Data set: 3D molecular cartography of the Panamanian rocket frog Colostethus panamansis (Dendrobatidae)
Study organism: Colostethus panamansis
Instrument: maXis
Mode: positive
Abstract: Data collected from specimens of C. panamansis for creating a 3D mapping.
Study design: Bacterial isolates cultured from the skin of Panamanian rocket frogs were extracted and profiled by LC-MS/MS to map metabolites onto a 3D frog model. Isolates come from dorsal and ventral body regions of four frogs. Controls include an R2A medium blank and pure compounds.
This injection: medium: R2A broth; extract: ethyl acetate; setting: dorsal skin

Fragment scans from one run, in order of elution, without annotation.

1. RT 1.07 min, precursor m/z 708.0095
#1 mz = 393.971 | y = 5
#2 mz = 517.167 | y = 5
#3 mz = 519.990 | y = 10
#4 mz = 540.008 | y = 13
#5 mz = 580.184 | y = 7
#6 mz = 582.015 | y = 30
#7 mz = 602.023 | y = 100
#8 mz = 603.031 | y = 15
#9 mz = 622.025 | y = 15
#10 mz = 668.015 | y = 6
#11 mz = 669.986 | y = 11
#12 mz = 680.044 | y = 7
#13 mz = 688.009 | y = 16
#14 mz = 690.004 | y = 51
#15 mz = 691.014 | y = 7
#16 mz = 691.997 | y = 13
#17 mz = 706.007 | y = 6
#18 mz = 708.015 | y = 74

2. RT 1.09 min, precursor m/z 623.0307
#1 mz = 269.935 | y = 5
#2 mz = 289.943 | y = 6
#3 mz = 291.939 | y = 5
#4 mz = 331.953 | y = 11
#5 mz = 351.960 | y = 9
#6 mz = 353.954 | y = 4
#7 mz = 373.966 | y = 4
#8 mz = 393.970 | y = 23
#9 mz = 413.977 | y = 15
#10 mz = 415.974 | y = 14
#11 mz = 455.988 | y = 18
#12 mz = 457.985 | y = 6
#13 mz = 475.994 | y = 23
#14 mz = 477.989 | y = 38
#15 mz = 540.006 | y = 89
#16 mz = 541.007 | y = 10
#17 mz = 558.017 | y = 30
#18 mz = 623.031 | y = 100

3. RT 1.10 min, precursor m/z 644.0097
#1 mz = 100.071 | y = 3
#2 mz = 147.115 | y = 11
#3 mz = 223.038 | y = 4
#4 mz = 298.912 | y = 5
#5 mz = 528.575 | y = 4
#6 mz = 542.827 | y = 3
#7 mz = 548.849 | y = 4
#8 mz = 549.811 | y = 3
#9 mz = 568.832 | y = 3
#10 mz = 570.551 | y = 4
#11 mz = 576.382 | y = 3
#12 mz = 580.758 | y = 3
#13 mz = 599.508 | y = 3
#14 mz = 614.786 | y = 4
#15 mz = 627.998 | y = 3
#16 mz = 644.011 | y = 100

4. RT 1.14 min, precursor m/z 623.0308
#1 mz = 122.923 | y = 11
#2 mz = 191.076 | y = 19
#3 mz = 207.051 | y = 8
#4 mz = 236.901 | y = 9
#5 mz = 237.067 | y = 8
#6 mz = 331.952 | y = 22
#7 mz = 353.955 | y = 8
#8 mz = 393.969 | y = 24
#9 mz = 395.963 | y = 8
#10 mz = 413.978 | y = 20
#11 mz = 415.973 | y = 9
#12 mz = 455.987 | y = 17
#13 mz = 475.990 | y = 17
#14 mz = 477.989 | y = 49
#15 mz = 540.004 | y = 100
#16 mz = 541.015 | y = 11
#17 mz = 558.019 | y = 33
#18 mz = 623.032 | y = 88

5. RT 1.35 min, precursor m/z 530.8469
#1 mz = 122.925 | y = 100
#2 mz = 124.924 | y = 20
#3 mz = 151.953 | y = 14
#4 mz = 158.963 | y = 9
#5 mz = 174.939 | y = 33
#6 mz = 180.892 | y = 11
#7 mz = 190.912 | y = 33
#8 mz = 191.075 | y = 38
#9 mz = 192.910 | y = 17
#10 mz = 192.996 | y = 11
#11 mz = 196.864 | y = 18
#12 mz = 198.870 | y = 9
#13 mz = 207.048 | y = 32
#14 mz = 225.026 | y = 25
#15 mz = 235.058 | y = 11
#16 mz = 242.920 | y = 37
#17 mz = 258.900 | y = 38
#18 mz = 274.872 | y = 13

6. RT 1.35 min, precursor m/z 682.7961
#1 mz = 120.005 | y = 11
#2 mz = 122.925 | y = 100
#3 mz = 135.974 | y = 18
#4 mz = 151.951 | y = 29
#5 mz = 174.937 | y = 16
#6 mz = 190.913 | y = 56
#7 mz = 191.075 | y = 28
#8 mz = 206.880 | y = 12
#9 mz = 207.052 | y = 27
#10 mz = 223.025 | y = 32
#11 mz = 242.926 | y = 67
#12 mz = 258.899 | y = 86
#13 mz = 260.901 | y = 26
#14 mz = 274.874 | y = 26
#15 mz = 276.870 | y = 11
#16 mz = 326.895 | y = 14
#17 mz = 394.873 | y = 15
#18 mz = 622.026 | y = 81

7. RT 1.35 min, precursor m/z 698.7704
#1 mz = 122.925 | y = 100
#2 mz = 135.979 | y = 47
#3 mz = 151.951 | y = 56
#4 mz = 190.909 | y = 23
#5 mz = 191.077 | y = 18
#6 mz = 206.888 | y = 16
#7 mz = 207.050 | y = 43
#8 mz = 208.881 | y = 18
#9 mz = 219.940 | y = 15
#10 mz = 223.024 | y = 18
#11 mz = 225.021 | y = 13
#12 mz = 235.061 | y = 15
#13 mz = 242.924 | y = 32
#14 mz = 258.903 | y = 66
#15 mz = 271.952 | y = 20
#16 mz = 274.879 | y = 29
#17 mz = 343.030 | y = 14
#18 mz = 622.031 | y = 15

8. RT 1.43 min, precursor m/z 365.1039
#1 mz = 95.060 | y = 4
#2 mz = 109.030 | y = 3
#3 mz = 112.041 | y = 3
#4 mz = 129.104 | y = 5
#5 mz = 133.061 | y = 4
#6 mz = 136.034 | y = 3
#7 mz = 142.047 | y = 3
#8 mz = 148.059 | y = 6
#9 mz = 157.036 | y = 3
#10 mz = 183.073 | y = 11
#11 mz = 184.068 | y = 3
#12 mz = 203.056 | y = 3
#13 mz = 209.046 | y = 3
#14 mz = 225.103 | y = 3
#15 mz = 248.060 | y = 3
#16 mz = 252.054 | y = 3
#17 mz = 282.107 | y = 3
#18 mz = 365.106 | y = 100

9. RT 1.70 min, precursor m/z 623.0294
#1 mz = 289.941 | y = 4
#2 mz = 290.927 | y = 3
#3 mz = 331.954 | y = 10
#4 mz = 351.960 | y = 6
#5 mz = 393.971 | y = 17
#6 mz = 413.975 | y = 10
#7 mz = 415.970 | y = 10
#8 mz = 455.989 | y = 16
#9 mz = 457.988 | y = 5
#10 mz = 475.992 | y = 18
#11 mz = 477.989 | y = 31
#12 mz = 478.985 | y = 3
#13 mz = 540.006 | y = 82
#14 mz = 541.007 | y = 10
#15 mz = 558.016 | y = 26
#16 mz = 623.032 | y = 100

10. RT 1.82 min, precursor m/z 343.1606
#1 mz = 98.064 | y = 5
#2 mz = 109.035 | y = 7
#3 mz = 127.085 | y = 100
#4 mz = 128.091 | y = 18
#5 mz = 129.103 | y = 12
#6 mz = 139.088 | y = 5
#7 mz = 147.056 | y = 5
#8 mz = 155.082 | y = 20
#9 mz = 156.076 | y = 5
#10 mz = 169.108 | y = 5
#11 mz = 171.076 | y = 7
#12 mz = 173.063 | y = 6
#13 mz = 174.046 | y = 6
#14 mz = 189.086 | y = 66
#15 mz = 211.070 | y = 5
#16 mz = 286.150 | y = 10
#17 mz = 288.143 | y = 5
#18 mz = 343.157 | y = 8

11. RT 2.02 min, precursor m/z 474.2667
#1 mz = 141.102 | y = 100
#2 mz = 173.088 | y = 27
#3 mz = 182.089 | y = 32
#4 mz = 183.076 | y = 42
#5 mz = 200.103 | y = 66
#6 mz = 234.122 | y = 28
#7 mz = 275.172 | y = 52
#8 mz = 285.159 | y = 26
#9 mz = 297.152 | y = 27
#10 mz = 314.181 | y = 55
#11 mz = 315.179 | y = 39
#12 mz = 323.165 | y = 30
#13 mz = 340.200 | y = 33
#14 mz = 341.185 | y = 40
#15 mz = 368.191 | y = 55
#16 mz = 385.217 | y = 39
#17 mz = 386.205 | y = 25
#18 mz = 414.189 | y = 25

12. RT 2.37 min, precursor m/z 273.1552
#1 mz = 116.033 | y = 17
#2 mz = 128.084 | y = 8
#3 mz = 141.101 | y = 100
#4 mz = 142.106 | y = 15
#5 mz = 161.091 | y = 10
#6 mz = 167.118 | y = 35
#7 mz = 168.117 | y = 7
#8 mz = 195.111 | y = 22
#9 mz = 224.136 | y = 12
#10 mz = 229.172 | y = 13
#11 mz = 234.122 | y = 22
#12 mz = 238.154 | y = 8
#13 mz = 239.151 | y = 8
#14 mz = 248.147 | y = 12
#15 mz = 252.134 | y = 8
#16 mz = 257.162 | y = 11
#17 mz = 269.163 | y = 10
#18 mz = 270.162 | y = 7
